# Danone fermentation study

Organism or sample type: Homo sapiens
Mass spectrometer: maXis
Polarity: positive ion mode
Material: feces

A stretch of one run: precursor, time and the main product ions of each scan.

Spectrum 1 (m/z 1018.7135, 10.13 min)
1018.708  100
1016.734  13
1016.220  14
1015.720  7
1015.355  3
1015.202  5
1015.137  2
990.182  3
989.642  4
989.181  4
795.527  3
680.466  3
561.363  2
503.322  3
231.158  3
215.144  2
175.136  3
157.121  3

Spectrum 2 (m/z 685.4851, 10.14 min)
683.544  36
679.455  31
667.802  28
505.338  26
496.333  30
467.317  36
466.291  30
438.297  41
403.247  32
389.249  41
363.913  26
244.162  30
233.173  31
175.131  55
117.091  100
115.074  53
101.092  28
99.084  40

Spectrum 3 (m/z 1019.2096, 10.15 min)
1019.215  100
1017.703  56
1017.509  3
1017.238  11
1016.727  15
1016.232  19
1015.725  7
1015.224  9
995.667  2
990.692  6
990.174  2
989.711  2
969.680  4
853.591  4
737.514  6
679.449  4
487.319  2
117.091  4

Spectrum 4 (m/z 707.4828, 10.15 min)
707.488  8
705.815  4
705.633  3
705.559  14
705.487  11
705.336  3
704.971  4
704.476  10
687.478  4
687.136  3
683.465  3
679.465  3
640.504  8
639.498  14
391.248  3
366.137  22
365.137  100
331.214  4

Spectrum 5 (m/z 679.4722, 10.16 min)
679.477  5
677.788  7
677.412  21
677.122  17
676.784  9
621.425  4
367.140  5
366.139  27
365.136  100
339.111  4
338.110  14
337.103  46
305.874  4
267.183  5
247.830  7
186.122  4
117.092  5
99.080  5

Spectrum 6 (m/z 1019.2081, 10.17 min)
1019.210  100
1017.691  46
1017.235  8
1016.736  13
1016.210  12
1015.721  8
1015.217  4
996.169  2
995.174  2
853.588  3
796.546  2
795.544  3
679.466  2
621.410  3
506.341  2
255.152  2
117.093  2
87.042  2

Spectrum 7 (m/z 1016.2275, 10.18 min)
1016.226  100
1013.736  32
995.689  17
911.640  23
853.590  23
796.550  19
795.547  28
679.453  25
621.414  34
561.362  17
506.335  19
505.332  17
313.196  15
233.177  27
175.133  19
117.092  22
99.082  15
87.045  45

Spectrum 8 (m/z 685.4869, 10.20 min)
685.485  100
680.149  32
679.462  57
621.420  54
563.380  42
447.291  62
438.289  55
409.271  32
389.254  51
325.222  35
305.868  35
273.192  35
267.180  71
186.126  31
175.135  35
117.090  62
99.081  45
87.044  60

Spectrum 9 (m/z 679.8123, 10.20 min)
677.456  13
677.407  18
677.124  17
676.783  8
563.373  7
505.332  8
467.807  7
467.308  6
447.297  9
438.289  7
409.270  8
366.140  19
365.136  100
338.107  14
337.106  43
331.211  6
267.177  6
117.091  11

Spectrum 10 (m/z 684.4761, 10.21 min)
679.468  96
621.418  71
563.374  57
505.334  48
447.295  82
438.289  55
409.268  64
389.250  50
363.915  45
325.220  45
286.860  44
267.179  58
247.826  42
233.177  61
186.123  88
157.123  40
117.092  100
87.044  42

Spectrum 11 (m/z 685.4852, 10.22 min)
685.479  100
679.462  71
621.422  71
563.380  48
505.333  45
496.337  40
467.312  37
447.296  57
438.290  48
409.272  37
389.252  39
325.217  39
247.830  50
186.125  42
175.133  49
117.091  56
99.082  62
87.044  43

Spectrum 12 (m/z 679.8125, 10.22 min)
677.794  9
677.416  23
677.126  10
676.788  13
563.373  12
467.312  8
447.292  9
409.269  9
366.141  18
365.137  100
338.109  11
337.105  45
247.830  10
233.176  9
175.134  9
117.091  20
87.044  9
81.030  11

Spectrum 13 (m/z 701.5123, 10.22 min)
701.512  100
699.972  11
699.475  26
699.169  4
698.953  30
698.554  5
698.449  26
686.794  3
421.279  3
420.253  11
419.253  29
389.238  7
365.139  11
327.204  5
299.183  3
139.080  3
122.098  3
81.029  4

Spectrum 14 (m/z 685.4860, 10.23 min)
679.464  100
621.423  69
563.381  64
505.337  63
467.314  63
447.300  61
438.289  52
409.265  57
389.252  74
305.874  51
267.181  92
233.176  56
215.150  51
186.124  79
175.132  75
117.092  62
99.081  58
87.044  63

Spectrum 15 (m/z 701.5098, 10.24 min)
701.512  100
699.971  8
699.586  3
699.458  16
698.960  10
698.550  3
698.457  17
420.259  8
419.255  32
419.209  3
403.253  4
401.238  4
387.247  3
383.285  3
365.130  6
327.235  2
236.163  2
186.134  2

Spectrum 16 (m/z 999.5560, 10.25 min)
686.443  6
685.439  19
339.112  5
338.109  20
337.105  100

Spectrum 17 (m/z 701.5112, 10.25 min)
701.509  100
699.956  12
699.729  5
699.580  5
699.474  19
698.989  10
698.943  12
698.458  25
686.815  3
683.513  4
421.261  5
420.257  12
419.255  31
417.258  3
337.107  5
328.235  4
233.177  4
175.129  6

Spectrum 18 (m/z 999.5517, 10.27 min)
686.440  9
685.436  19
339.111  2
338.107  21
337.104  100

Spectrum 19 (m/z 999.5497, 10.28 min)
999.546  2
687.445  2
686.435  9
685.434  16
339.107  3
338.108  19
337.104  100

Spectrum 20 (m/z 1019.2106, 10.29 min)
1019.212  100
1017.685  15
1017.236  8
1016.738  12
1016.237  8
1015.707  4
1015.209  3
854.598  1
853.586  3
795.543  3
737.505  2
679.458  2
621.417  2
563.373  2
505.332  1
117.093  2
99.081  1
87.044  2

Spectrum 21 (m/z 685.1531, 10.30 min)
685.153  100
679.810  25
679.467  52
621.420  32
563.378  34
505.334  28
496.332  30
447.295  24
389.255  29
305.873  34
273.186  31
267.178  29
247.831  39
244.166  26
186.125  25
175.133  37
117.091  39
99.081  31

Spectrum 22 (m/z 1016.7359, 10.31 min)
1016.735  100
1015.207  23
1014.752  15
1014.251  14
1013.750  13
969.665  13
911.626  18
853.588  24
796.549  16
795.546  28
737.506  22
680.457  13
679.457  31
621.420  29
563.378  28
505.331  16
447.289  13
87.043  22

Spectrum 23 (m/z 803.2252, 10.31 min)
803.223  100
801.568  16
801.236  15
800.898  6
800.559  9
799.553  4
796.555  4
795.563  4
795.538  4
554.367  4
467.316  4
409.270  4
325.224  3
175.133  4
117.093  4
101.097  4
99.080  4
87.044  5

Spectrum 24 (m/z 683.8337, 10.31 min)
679.463  100
664.458  51
663.459  78
621.423  80
563.383  53
505.335  74
467.311  70
447.294  80
438.290  58
409.270  58
389.254  88
325.221  50
305.876  50
267.178  73
247.830  54
186.126  56
175.132  51
117.091  74

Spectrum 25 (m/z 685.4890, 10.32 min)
679.815  47
679.464  100
621.414  50
563.378  44
505.335  54
496.330  47
447.293  80
438.289  53
409.267  47
389.251  59
325.219  53
267.178  59
247.830  59
186.124  48
175.133  72
157.122  47
117.091  79
99.080  62

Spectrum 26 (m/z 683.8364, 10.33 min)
679.459  100
663.453  55
621.413  74
563.377  68
505.338  57
496.330  50
467.308  61
447.291  80
438.285  48
409.266  64
389.251  68
305.873  55
267.177  57
247.833  43
186.125  49
175.133  48
117.091  77
99.080  69

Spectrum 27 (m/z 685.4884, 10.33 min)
679.463  100
621.416  64
563.373  56
505.333  51
467.309  63
447.293  73
438.291  54
409.266  43
389.248  45
325.217  61
305.871  49
267.177  48
247.828  56
233.174  42
215.145  44
186.123  65
117.090  65
99.080  49

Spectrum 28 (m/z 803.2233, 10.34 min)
803.220  100
801.569  23
801.229  16
800.883  5
800.564  3
799.589  5
795.563  3
563.362  3
525.349  3
505.331  5
467.321  3
389.255  4
380.238  3
344.898  3
175.130  3
117.090  3
101.095  3
87.044  3

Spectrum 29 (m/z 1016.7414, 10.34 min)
1016.735  100
1015.192  12
969.667  8
912.632  8
911.613  14
853.584  16
796.551  10
795.545  12
737.504  19
679.457  19
621.418  17
563.378  16
505.333  11
447.293  9
389.247  10
331.210  11
117.090  11
99.080  11

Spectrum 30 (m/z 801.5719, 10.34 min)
801.579  100
799.922  15
799.589  16
799.519  16
797.603  14
797.551  16
795.556  14
563.372  14
505.333  18
496.334  16
467.306  29
438.290  19
409.272  17
380.247  20
233.175  14
175.130  14
157.122  18
117.091  25

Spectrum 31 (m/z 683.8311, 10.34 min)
680.462  56
679.459  90
621.414  75
563.372  80
505.334  74
496.326  54
467.305  68
447.292  87
438.286  57
389.252  78
380.247  47
366.138  61
267.176  67
247.829  71
244.167  46
233.175  46
117.090  100
81.032  45

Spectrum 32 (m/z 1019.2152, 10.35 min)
1019.209  100
1017.688  6
1017.233  7
1016.732  14
1016.228  14
1015.723  1
1015.200  1
969.669  1
912.632  1
854.587  1
796.546  1
795.540  2
737.510  2
679.459  2
621.413  1
563.378  1
505.336  1
447.290  1

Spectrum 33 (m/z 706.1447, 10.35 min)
706.149  70
704.486  11
704.158  7
703.554  5
703.481  5
687.470  20
687.138  32
686.804  54
561.359  5
503.333  5
445.278  8
371.242  6
366.138  30
365.135  100
186.128  5
117.095  5
99.082  7
87.043  12

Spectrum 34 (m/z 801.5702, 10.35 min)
801.570  100
800.027  17
799.919  18
796.568  17
728.033  15
679.415  14
621.422  20
554.377  18
525.854  16
389.255  19
371.238  19
175.133  21
157.124  25
117.091  29
101.097  14
99.081  20
87.043  17
81.031  22

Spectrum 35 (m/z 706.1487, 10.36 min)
706.151  100
704.494  12
704.155  14
703.835  8
703.520  5
702.995  4
702.483  4
687.812  11
687.474  22
687.144  31
686.810  36
389.252  5
366.141  25
365.137  89
233.173  6
157.120  4
87.044  8
81.031  7

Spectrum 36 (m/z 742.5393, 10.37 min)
742.537  100
740.547  4
739.769  4
739.185  4
737.872  3
701.503  3
687.818  9
687.472  28
687.138  34
687.025  5
686.807  24
462.286  6
461.289  15
460.281  70
454.296  4
203.104  3
99.083  4
97.067  3

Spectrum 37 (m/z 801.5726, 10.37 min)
801.570  100
799.543  23
795.553  23
737.500  41
564.387  19
554.373  20
525.363  22
505.338  20
496.836  21
496.338  27
467.310  46
438.292  18
409.268  23
389.258  28
371.237  18
363.921  19
175.130  18
101.070  21

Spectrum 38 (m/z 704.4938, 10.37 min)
704.491  16
702.516  11
702.468  5
702.155  6
701.504  9
701.391  6
687.125  7
686.809  13
419.248  8
418.266  5
417.262  11
409.263  6
366.138  6
365.137  100
285.854  5
175.136  5
117.088  9
87.045  10

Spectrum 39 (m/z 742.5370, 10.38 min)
742.535  100
740.579  2
739.855  2
739.571  2
739.513  3
739.176  2
701.515  2
687.960  1
687.805  6
687.477  8
687.138  14
686.811  18
461.286  14
460.282  45
416.286  2
337.110  2
258.160  2
87.043  2

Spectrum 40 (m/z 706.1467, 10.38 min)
706.150  100
704.484  13
704.145  6
703.821  10
702.529  4
688.131  6
687.805  8
687.474  26
687.133  23
686.807  22
419.257  4
366.141  20
365.136  85
331.221  5
233.172  5
117.091  5
87.045  6
81.031  7

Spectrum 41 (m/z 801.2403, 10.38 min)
801.236  100
799.584  22
796.530  14
795.543  15
742.534  14
737.505  17
679.464  14
621.413  14
583.388  18
563.377  25
554.378  16
496.337  12
438.295  18
380.249  15
363.921  14
233.173  18
117.089  19
99.080  21

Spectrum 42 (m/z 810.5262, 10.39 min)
810.520  32
808.879  8
808.551  10
808.220  13
807.553  7
806.510  7
745.549  5
744.545  16
743.542  49
742.535  100
643.414  6
565.744  5
462.284  7
461.282  16
460.280  57
337.102  7
117.092  5
87.044  9

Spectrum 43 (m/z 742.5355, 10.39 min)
742.535  100
740.501  2
739.840  1
739.594  2
739.543  2
739.499  2
739.258  2
739.005  2
688.143  2
687.797  1
687.474  5
687.142  8
686.801  7
462.292  2
461.285  11
460.280  40
117.094  2
101.074  1

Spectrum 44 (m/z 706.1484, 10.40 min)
706.147  100
704.491  9
704.466  8
704.157  6
703.829  8
703.531  4
687.481  5
687.137  17
686.802  12
619.402  4
496.329  3
389.254  6
366.142  11
365.137  57
305.879  4
200.120  3
175.132  4
99.080  6

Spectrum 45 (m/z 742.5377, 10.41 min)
742.537  100
740.547  2
740.175  2
739.810  2
739.544  2
739.264  1
739.171  3
738.995  1
687.805  4
687.475  5
687.142  7
686.800  5
462.292  2
461.283  11
461.225  1
460.279  37
460.205  1
244.171  1

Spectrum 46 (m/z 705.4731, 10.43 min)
705.474  100
703.823  26
686.802  7
679.459  9
505.335  5
447.300  8
438.290  6
409.266  7
366.143  8
365.136  61
305.874  6
286.858  8
273.190  6
267.176  5
175.132  5
99.080  5
87.044  12
81.032  7

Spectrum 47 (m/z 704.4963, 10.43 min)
704.494  41
702.485  11
701.588  8
686.802  16
679.458  22
505.324  10
496.336  8
438.288  9
389.245  8
366.136  19
365.138  100
331.223  9
325.217  14
247.829  8
117.091  29
99.082  12
87.045  23
81.030  8

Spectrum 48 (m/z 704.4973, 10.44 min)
702.818  12
702.501  17
679.459  16
505.335  15
496.332  12
447.295  14
409.262  12
389.251  11
365.136  100
306.209  11
302.211  11
233.176  13
229.146  12
215.148  12
157.124  10
117.090  15
87.043  32
81.032  12

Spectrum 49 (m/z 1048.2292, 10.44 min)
1048.228  100
1046.713  81
1046.587  4
1046.246  11
1045.741  12
1045.252  15
1045.160  4
1044.720  12
1044.231  9
1024.216  6
1023.664  2
912.617  2
853.600  3
737.503  3
621.431  2
233.175  3
99.082  2
87.045  6

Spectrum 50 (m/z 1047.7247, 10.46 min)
1047.726  100
1045.750  11
1045.239  12
1044.731  10
1044.228  14
1027.722  2
1024.200  2
1023.700  3
1018.705  2
911.626  1
853.579  2
737.507  2
679.460  3
621.422  2
389.251  2
99.082  2
87.046  5
81.032  2

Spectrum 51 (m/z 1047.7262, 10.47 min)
1047.727  100
1045.753  13
1045.236  12
1045.048  2
1044.730  10
1044.232  8
1025.215  2
1024.213  5
1023.703  2
853.593  3
796.543  1
795.550  2
738.502  2
737.512  2
680.471  2
679.456  2
117.092  3
87.045  2

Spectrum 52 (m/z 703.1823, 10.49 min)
679.457  49
621.420  50
563.381  48
505.334  46
467.813  41
447.290  46
438.294  41
409.270  48
389.249  69
380.245  39
365.136  100
267.178  53
215.147  56
175.134  47
157.121  36
117.090  50
99.081  43
87.044  58

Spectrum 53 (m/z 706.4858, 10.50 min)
706.486  100
704.837  7
704.494  6
704.154  2
679.463  3
621.420  2
467.311  2
447.295  2
409.265  2
366.142  2
365.137  7
325.219  2
305.871  2
273.188  2
157.120  2
117.090  4
99.080  3
87.045  3

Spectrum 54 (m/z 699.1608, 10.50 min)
696.806  50
696.475  62
696.134  67
679.459  86
554.371  51
505.332  54
496.331  84
447.297  64
438.288  63
416.314  68
389.253  83
267.176  48
233.178  61
175.137  75
117.091  100
99.080  68
87.044  85
81.030  50

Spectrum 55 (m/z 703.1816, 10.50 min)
699.484  48
679.467  52
621.425  35
563.379  40
505.335  66
467.314  55
447.294  70
409.269  47
365.137  100
325.218  37
267.176  50
247.830  56
233.175  34
186.124  40
157.103  35
117.091  72
99.081  41
81.032  35

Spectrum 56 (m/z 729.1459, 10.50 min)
727.571  9
727.472  65
727.416  7
726.597  18
726.169  7
725.820  20
725.591  19
725.509  18
725.167  7
707.488  10
707.156  31
706.819  68
706.491  80
706.151  67
705.803  17
687.430  10
686.442  44
685.437  100

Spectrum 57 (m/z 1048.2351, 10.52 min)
1048.232  100
1046.707  30
1046.579  2
1046.258  8
1045.759  13
1045.252  10
1044.736  5
1044.240  5
1024.208  2
911.624  2
853.582  2
795.542  4
737.511  2
679.459  2
621.419  2
505.337  2
117.088  2
87.043  2

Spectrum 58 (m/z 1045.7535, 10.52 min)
1045.751  100
1044.238  39
1042.759  15
1023.699  15
969.675  18
911.639  11
853.583  24
795.541  23
738.522  12
737.502  20
679.452  14
621.420  17
563.372  13
447.296  17
157.126  14
117.090  15
99.080  15
87.044  38

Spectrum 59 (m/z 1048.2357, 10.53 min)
1048.234  100
1046.712  21
1046.259  7
1045.751  11
1045.255  8
1044.731  3
1044.224  3
1023.707  2
969.663  2
853.595  3
795.563  2
737.508  2
679.472  2
621.422  2
505.335  2
447.292  2
117.090  2
87.043  3

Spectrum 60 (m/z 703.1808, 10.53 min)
699.485  45
679.467  67
621.419  58
563.377  46
505.338  53
496.333  57
467.308  43
447.295  87
438.284  42
389.253  54
365.137  72
325.218  52
305.874  63
273.190  54
175.133  78
117.090  100
99.081  59
81.032  53

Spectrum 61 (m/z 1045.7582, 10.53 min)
1045.750  100
1044.232  30
1027.729  16
1023.706  11
969.673  14
911.621  13
853.585  19
795.540  23
737.506  16
680.472  11
679.468  18
621.409  16
563.382  16
447.294  14
271.155  11
175.132  14
117.089  12
87.045  14

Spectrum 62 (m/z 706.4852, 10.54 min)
706.486  100
704.835  6
704.500  6
699.160  2
679.464  2
641.513  2
621.415  2
496.335  2
447.295  2
389.252  2
365.137  6
305.876  2
273.188  2
267.178  2
247.832  2
244.168  2
117.091  3
99.079  2

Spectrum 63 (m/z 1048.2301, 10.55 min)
1048.233  100
1046.711  14
1046.257  8
1045.755  10
1045.248  8
1044.726  3
1044.212  2
969.661  1
911.630  2
853.586  3
795.541  1
738.509  1
737.502  2
621.421  3
563.381  2
505.339  2
447.290  1
87.044  1

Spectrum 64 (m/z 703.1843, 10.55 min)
679.459  82
621.415  66
563.377  59
525.354  66
505.335  68
496.332  82
467.812  57
467.308  75
447.294  100
438.293  88
409.269  72
389.257  67
365.136  88
325.221  53
215.146  55
175.133  69
117.091  67
99.080  74

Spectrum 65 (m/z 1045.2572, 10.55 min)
1045.246  100
1027.699  17
970.667  17
969.655  16
912.630  15
911.636  30
854.592  22
853.585  29
795.548  32
737.494  27
680.452  11
679.469  15
622.425  18
621.416  28
563.378  20
447.296  13
99.078  12
87.043  17

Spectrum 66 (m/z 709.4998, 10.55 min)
707.824  4
707.489  14
707.156  30
706.821  68
706.487  100
706.152  77
705.810  3
641.514  3
365.137  5

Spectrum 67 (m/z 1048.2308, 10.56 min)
1048.232  100
1046.715  9
1046.615  1
1046.252  8
1045.755  15
1045.252  11
1044.732  2
1044.235  2
969.676  1
911.618  2
853.586  2
795.543  2
737.499  3
679.453  1
621.422  2
505.335  1
117.092  1
87.044  1

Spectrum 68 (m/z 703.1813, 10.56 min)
679.459  68
621.419  88
563.373  61
505.337  90
496.832  59
496.334  66
467.308  76
447.294  100
438.289  88
409.267  67
389.253  74
365.138  86
363.914  62
325.220  70
286.861  69
186.124  66
117.091  80
99.081  69

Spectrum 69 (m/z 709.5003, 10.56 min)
707.824  4
707.489  11
707.155  32
706.820  66
706.486  100
706.151  78
705.808  3
365.135  5

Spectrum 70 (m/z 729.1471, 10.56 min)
727.608  11
727.552  12
727.474  45
727.154  7
726.603  14
726.498  14
725.830  27
725.585  30
725.495  28
725.158  11
707.490  13
707.159  44
706.819  54
706.486  100
706.153  73
687.440  10
686.438  30
685.433  60

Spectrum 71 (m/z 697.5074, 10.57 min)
695.228  80
563.374  63
554.374  76
525.352  63
505.338  54
496.335  60
467.308  64
447.292  60
389.250  71
325.218  64
267.175  96
247.831  100
233.175  67
175.133  57
117.092  85
99.082  95
87.045  61
81.032  70

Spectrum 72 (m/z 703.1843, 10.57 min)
679.461  89
621.416  53
563.379  62
505.336  59
496.330  91
467.312  62
447.295  68
389.250  66
365.137  79
363.912  53
325.219  54
305.872  70
273.189  68
267.176  62
186.124  60
175.132  55
117.091  100
99.080  54

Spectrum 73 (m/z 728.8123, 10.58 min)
726.601  37
726.503  8
726.157  17
725.830  26
725.592  35
725.501  27
725.154  26
724.842  9
707.485  16
707.149  32
706.822  71
706.485  87
706.153  100
687.438  7
686.448  31
685.433  68
337.106  8
87.042  10

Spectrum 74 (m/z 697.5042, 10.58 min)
621.423  37
563.375  38
525.355  34
505.342  43
496.330  45
467.313  53
447.296  43
438.790  39
438.289  62
409.267  61
389.251  43
380.246  34
267.178  45
247.832  84
186.127  33
157.127  38
117.090  100
81.031  66
